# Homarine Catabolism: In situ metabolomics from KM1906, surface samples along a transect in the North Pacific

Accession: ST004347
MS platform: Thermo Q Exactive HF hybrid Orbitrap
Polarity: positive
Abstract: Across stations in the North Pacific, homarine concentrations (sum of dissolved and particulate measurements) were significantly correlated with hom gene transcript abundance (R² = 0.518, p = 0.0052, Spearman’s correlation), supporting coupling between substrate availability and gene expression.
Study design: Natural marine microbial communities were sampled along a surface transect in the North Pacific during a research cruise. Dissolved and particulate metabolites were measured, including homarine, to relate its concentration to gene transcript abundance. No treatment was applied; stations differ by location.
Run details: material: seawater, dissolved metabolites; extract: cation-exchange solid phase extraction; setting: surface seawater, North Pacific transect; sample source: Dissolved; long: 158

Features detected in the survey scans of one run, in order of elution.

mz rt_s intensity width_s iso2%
144.928 156 5.1e4 35 -
132.965 156 4.9e4 62 -
227.583 156 2.3e4 11 -
123.965 156 2.2e4 19 -
428.276 156 1.8e4 6 -
521.359 156 1.8e4 9 -
236.910 156 1.6e4 8 -
338.056 156 1.6e4 9 -
202.108 156 1.6e4 14 -
123.056 157 7.5e4 23 -
288.113 157 3.1e4 70 -
339.921 157 2.8e4 108 -
135.055 157 2.6e4 24 -
203.139 157 2.3e4 51 -
139.059 157 1.8e4 30 -
420.332 157 1.8e4 8 -
183.102 157 1.6e4 30 -
322.848 158 3.8e4 24 -
162.009 158 2.6e4 69 -
121.040 158 2.2e4 22 -
475.298 158 2.1e4 9 -
438.379 158 1.9e4 8 -
144.077 158 1.6e4 7 -
218.212 158 1.6e4 12 -
192.096 159 5.3e4 48 -
202.975 159 4.5e4 17 -
313.177 159 3.3e4 36 -
219.899 159 3.3e4 17 -
221.898 159 2.8e4 59 -
128.144 159 2.1e4 34 -
112.112 159 1.8e4 24 -
316.188 159 1.7e4 9 -
273.254 159 1.7e4 40 -
422.870 159 1.5e4 8 -
384.979 160 4.5e4 55 -
192.889 160 3.2e4 33 -
75.094 160 2.5e4 133 -
312.910 160 2.3e4 9 -
244.002 160 2.0e4 8 -
288.253 160 1.8e4 8 -
236.917 161 5.7e4 32 -
324.846 161 5.3e4 25 -
326.844 161 2.5e4 23 -
60.058 161 2.2e4 81 -
140.082 161 1.8e4 23 -
357.099 161 1.7e4 15 -
100.040 161 1.5e4 7 -
199.988 161 1.5e4 8 -
84.056 162 5.8e4 19 -
88.051 162 2.8e4 111 -
184.061 162 2.7e4 25 -
147.978 162 2.5e4 33 -
99.100 162 1.9e4 7 -
315.191 163 5.7e4 46 -
124.097 163 3.7e4 20 -
168.946 163 3.2e4 10 -
493.328 163 1.9e4 18 -
334.311 163 1.7e4 9 -
251.985 163 1.6e4 18 -
145.979 164 4.1e4 40 -
442.869 164 3.7e4 34 -
183.169 164 2.5e4 181 -
152.128 164 2.0e4 13 -
141.091 164 1.8e4 14 -
167.082 164 1.8e4 9 -
112.062 165 9.0e4 14 -
137.035 165 3.6e4 20 -
239.945 165 1.8e4 24 -
106.066 165 1.5e4 10 -
360.248 166 5.7e4 44 -
136.103 166 2.3e4 7 -
289.249 166 1.9e4 18 -
77.039 166 1.8e4 20 -
136.076 166 1.7e4 24 -
69.045 166 4.3e4 22 -
85.052 166 2.2e4 6 -
428.276 166 1.9e4 7 -
144.081 166 1.6e4 18 -
114.105 167 2.7e4 42 -
227.585 167 1.9e4 7 -
354.940 168 2.5e4 52 -
165.139 168 2.0e4 46 -
427.026 168 1.9e4 30 -
130.065 168 1.9e4 9 -
278.212 168 1.6e4 42 -
189.149 168 1.6e4 12 -
186.953 168 1.5e4 13 -
444.868 169 3.4e4 32 -
157.170 169 2.1e4 33 -
401.888 170 2.4e4 70 -
136.112 170 2.2e4 41 -
237.946 170 2.0e4 27 -
193.002 170 1.7e4 19 -
312.910 170 1.7e4 7 -
386.977 171 2.6e4 47 -
343.154 171 1.7e4 7 -
319.055 171 1.7e4 17 -
262.238 171 1.6e4 17 -
115.051 171 1.6e4 7 -
120.081 171 1.5e4 7 -
357.968 172 5.0e4 80 -
456.884 172 2.8e4 91 -
521.359 172 1.8e4 63 -
202.108 172 1.5e4 14 -
117.066 173 1.8e4 55 -
156.991 173 1.7e4 21 -
198.149 173 1.6e4 14 -
148.035 173 1.5e4 14 -
304.248 174 2.2e4 68 -
197.021 174 2.1e4 26 -
167.082 174 1.6e4 12 -
286.117 175 7.7e4 225 -
425.267 175 1.9e4 14 -
216.123 175 1.5e4 9 -
155.045 176 6.2e4 23 -
235.081 176 3.9e4 58 -
359.966 176 2.4e4 27 -
141.066 176 2.1e4 9 -
259.022 177 1.7e4 19 -
131.076 178 9.2e4 21 -
147.081 178 2.3e4 76 -
280.046 178 1.9e4 17 -
341.919 178 1.8e4 10 -
212.165 178 1.5e4 15 -
137.107 179 2.4e4 127 -
158.097 179 2.1e4 11 -
109.065 179 2.1e4 18 -
243.207 179 1.9e4 12 -
213.160 179 1.5e4 10 -
117.103 180 2.0e4 43 -
233.186 181 2.3e4 17 -
305.108 181 1.7e4 5 -
288.253 181 1.7e4 26 -
141.091 181 1.7e4 7 -
153.057 182 2.5e4 16 -
91.051 182 2.2e4 57 -
124.112 182 2.0e4 50 -
152.128 182 1.9e4 12 -
142.004 182 1.7e4 18 -
191.013 183 2.1e4 22 -
227.581 183 2.1e4 34 -
115.076 183 1.7e4 14 -
264.160 183 1.6e4 13 -
130.065 183 1.6e4 17 -
126.128 184 2.0e4 21 -
216.160 184 1.8e4 19 -
389.090 184 1.7e4 20 -
125.096 185 2.3e4 39 -
263.042 185 2.2e4 36 -
147.077 185 1.8e4 11 -
156.044 185 1.6e4 6 -
400.992 186 3.9e4 111 -
184.097 186 2.2e4 27 -
249.185 186 1.7e4 18 -
437.346 186 1.7e4 14 -
193.095 187 2.6e4 58 -
185.154 187 1.7e4 17 -
123.965 187 1.5e4 6 -
366.373 187 1.5e4 7 -
160.133 188 1.8e4 58 -
166.144 188 1.6e4 7 -
198.113 188 1.5e4 23 -
150.027 189 2.3e4 23 -
227.201 189 1.9e4 20 -
101.080 189 1.8e4 63 -
316.188 189 1.5e4 13 -
173.129 191 1.7e4 8 -
158.097 191 1.6e4 16 -
153.066 192 2.3e4 35 -
204.123 192 1.9e4 10 -
469.939 193 1.6e4 5 -
497.970 194 1.9e4 15 -
141.066 194 1.6e4 14 -
340.349 194 2.0e4 57 -
460.270 194 1.8e4 20 -
167.082 194 1.7e4 20 -
113.079 194 1.6e4 21 -
218.212 195 2.0e4 79 -
202.108 195 1.5e4 21 -
113.071 197 3.0e4 36 -
198.149 197 2.2e4 25 -
289.249 197 1.9e4 27 -
371.327 197 1.6e4 16 -
182.118 197 1.5e4 11 -
234.134 197 1.5e4 6 -
425.267 198 2.0e4 88 -
143.082 198 1.9e4 37 -
339.088 199 1.8e4 9 -
146.081 199 1.7e4 13 -
186.066 200 3.0e4 24 -
184.038 200 2.1e4 15 -
113.060 200 2.0e4 72 -
432.238 200 1.7e4 12 -
148.051 200 1.7e4 21 -
262.238 200 1.7e4 10 -
100.040 201 1.8e4 39 -
240.919 201 1.7e4 7 -
200.128 201 1.6e4 23 -
126.128 202 1.8e4 21 -
251.223 202 1.5e4 7 -
460.270 203 1.5e4 11 -
138.066 204 4.2e4 33 -
427.026 204 1.8e4 20 -
249.185 204 1.7e4 18 -
268.155 204 1.7e4 8 -
139.112 204 1.7e4 16 -
96.056 205 5.8e4 11 -
85.052 205 4.3e4 10 -
107.061 205 3.9e4 22 -
87.056 205 3.5e4 36 -
111.067 205 3.1e4 26 -
123.056 205 2.9e4 19 -
106.066 205 2.8e4 12 -
151.050 205 2.5e4 22 -
148.059 205 2.2e4 27 -
70.041 205 2.1e4 16 -
105.070 205 1.8e4 12 -
86.097 206 4.3e4 38 -
137.057 206 3.0e4 8 -
144.081 206 2.1e4 14 -
186.185 206 2.1e4 71 -
117.139 206 1.6e4 8 -
138.092 206 1.6e4 20 -
213.160 206 1.5e4 16 -
256.059 207 2.0e4 75 -
136.076 207 1.9e4 37 -
111.081 207 1.8e4 13 -
179.064 207 1.8e4 6 -
143.107 207 1.7e4 21 -
126.075 207 1.6e4 37 -
131.163 207 1.8e4 41 -
185.173 207 1.7e4 7 -
105.034 207 1.6e4 21 -
230.085 207 1.6e4 10 -
225.135 208 2.6e4 57 -
112.112 208 2.1e4 29 -
288.253 208 2.1e4 17 -
209.092 208 1.7e4 13 -
278.212 208 1.7e4 26 -
482.406 208 1.7e4 16 -
366.373 208 1.6e4 15 -
173.955 209 3.0e4 20 -
198.113 209 2.0e4 22 -
170.154 209 1.8e4 26 -
157.170 209 1.6e4 13 -
140.082 209 1.6e4 15 -
78.956 209 1.5e4 27 -
150.113 210 5.0e4 23 -
164.034 210 3.2e4 39 -
302.306 210 2.1e4 51 -
108.045 210 1.8e4 20 -
120.081 210 1.7e4 12 -
212.033 211 3.4e4 39 -
438.379 211 2.1e4 75 -
175.050 211 2.0e4 56 -
126.055 211 2.0e4 23 -
123.027 211 1.9e4 14 -
121.051 211 1.6e4 12 -
183.161 211 1.5e4 9 -
175.953 212 2.5e4 21 -
167.082 212 1.8e4 14 -
173.129 212 1.6e4 28 -
536.166 213 2.5e4 63 -
130.006 213 2.4e4 22 -
185.092 213 2.2e4 24 -
227.577 213 2.1e4 101 -
219.048 213 1.8e4 32 -
152.034 214 2.3e4 28 -
135.055 214 2.2e4 20 -
240.232 214 2.2e4 6 -
160.023 214 1.9e4 8 -
162.985 214 1.5e4 24 -
128.082 215 1.9e4 37 -
126.092 215 1.7e4 42 -
181.015 215 1.7e4 6 -
193.095 216 1.5e4 7 -
432.238 216 1.5e4 15 -
680.481 217 2.7e4 72 -
150.128 217 1.6e4 17 -
213.114 217 1.6e4 10 -
428.276 217 1.6e4 11 -
318.300 217 1.5e4 30 -
117.139 217 1.5e4 12 -
243.207 218 2.3e4 107 -
339.088 218 2.0e4 10 -
211.200 218 1.6e4 22 -
497.970 218 1.5e4 12 -
105.045 219 4.3e4 179 -
246.134 219 2.1e4 22 -
239.150 219 1.5e4 9 -
189.149 220 2.0e4 28 -
251.985 220 1.8e4 84 -
273.254 220 1.7e4 21 -
104.108 220 1.6e4 35 -
304.248 220 2.6e4 102 -
117.111 220 2.5e4 123 -
126.128 220 2.0e4 12 -
212.165 220 1.9e4 23 -
88.096 220 1.9e4 17 -
213.094 220 1.6e4 35 -
217.061 220 1.6e4 18 -
264.160 220 1.5e4 14 -
225.124 220 1.5e4 15 -
366.052 221 1.7e4 21 -
199.169 222 3.4e4 27 -
99.068 222 3.3e4 24 -
340.349 222 2.6e4 39 -
150.027 222 2.3e4 74 -
188.966 222 2.1e4 14 -
227.580 222 1.8e4 9 -
371.327 222 1.8e4 11 -
95.019 222 1.7e4 34 -
124.070 222 1.5e4 16 -
143.107 223 1.9e4 9 -
182.970 223 1.8e4 15 -
106.066 223 1.6e4 9 -
221.898 223 1.6e4 8 -
84.058 224 3.4e4 103 -
77.039 225 2.1e4 102 -
190.964 225 1.9e4 17 -
284.295 225 1.9e4 26 -
183.102 225 1.9e4 16 -
263.042 225 1.6e4 4 -
152.128 225 1.6e4 17 -
133.064 226 1.8e4 28 -
399.395 226 1.7e4 7 -
112.112 226 1.6e4 14 -
399.891 227 2.2e4 126 -
139.112 227 1.7e4 12 -
109.065 227 1.6e4 13 -
118.123 228 8.2e4 36 -
121.040 228 4.0e4 32 -
117.042 228 3.3e4 18 -
111.067 228 3.1e4 9 -
136.039 228 2.8e4 7 -
173.092 228 2.2e4 37 -
444.868 228 2.2e4 12 -
184.038 228 2.2e4 31 -
111.044 228 2.2e4 31 -
155.082 228 1.6e4 22 -
166.117 228 1.6e4 12 -
103.956 229 6.9e4 115 -
139.062 229 3.4e4 14 -
159.999 230 6.1e4 23 -
72.045 230 3.0e4 33 -
86.084 230 1.6e4 44 -
168.066 231 1.7e4 14 -
148.035 231 1.6e4 33 -
142.004 231 1.6e4 8 -
202.032 232 2.6e4 22 -
258.280 232 2.1e4 30 -
182.987 232 1.9e4 10 -
233.186 233 2.1e4 47 -
93.041 234 5.3e4 157 -
322.910 234 2.4e4 137 -
275.278 234 1.8e4 9 -
262.238 234 1.6e4 20 -
141.114 235 8.9e4 71 -
182.118 235 2.4e4 27 -
126.075 235 2.0e4 45 -
460.270 235 1.7e4 16 -
350.327 235 1.7e4 13 -
469.939 235 1.5e4 11 -
400.888 235 8.7e4 163 -
140.046 235 6.4e4 22 -
213.066 235 4.8e4 44 -
428.276 235 1.8e4 27 -
141.066 235 1.7e4 30 -
105.034 235 1.7e4 6 -
183.030 235 1.6e4 11 -
219.899 235 1.5e4 18 -
263.042 236 1.8e4 29 -
100.040 237 2.1e4 33 -
396.917 238 3.8e4 162 -
209.092 238 1.6e4 7 -
316.285 239 2.0e4 16 -
251.223 239 1.9e4 15 -
194.887 239 1.8e4 8 -
139.062 240 3.9e4 11 -
143.082 240 1.6e4 10 -
338.056 241 2.3e4 26 -
119.061 241 1.8e4 16 -
106.066 241 1.8e4 25 -
394.353 241 1.5e4 18 -
120.056 242 2.8e4 11 -
136.062 242 2.0e4 6 -
316.189 242 1.8e4 25 -
165.066 243 3.3e4 34 -
278.212 243 1.9e4 38 -
199.054 243 1.9e4 76 -
212.165 243 1.8e4 16 -
150.078 243 1.8e4 12 -
181.015 243 1.6e4 22 -
382.877 244 2.4e4 131 -
126.044 244 1.9e4 34 -
153.077 244 1.9e4 52 -
105.034 244 1.8e4 42 -
382.131 244 1.7e4 22 -
222.113 245 2.0e4 68 -
198.149 245 1.9e4 61 -
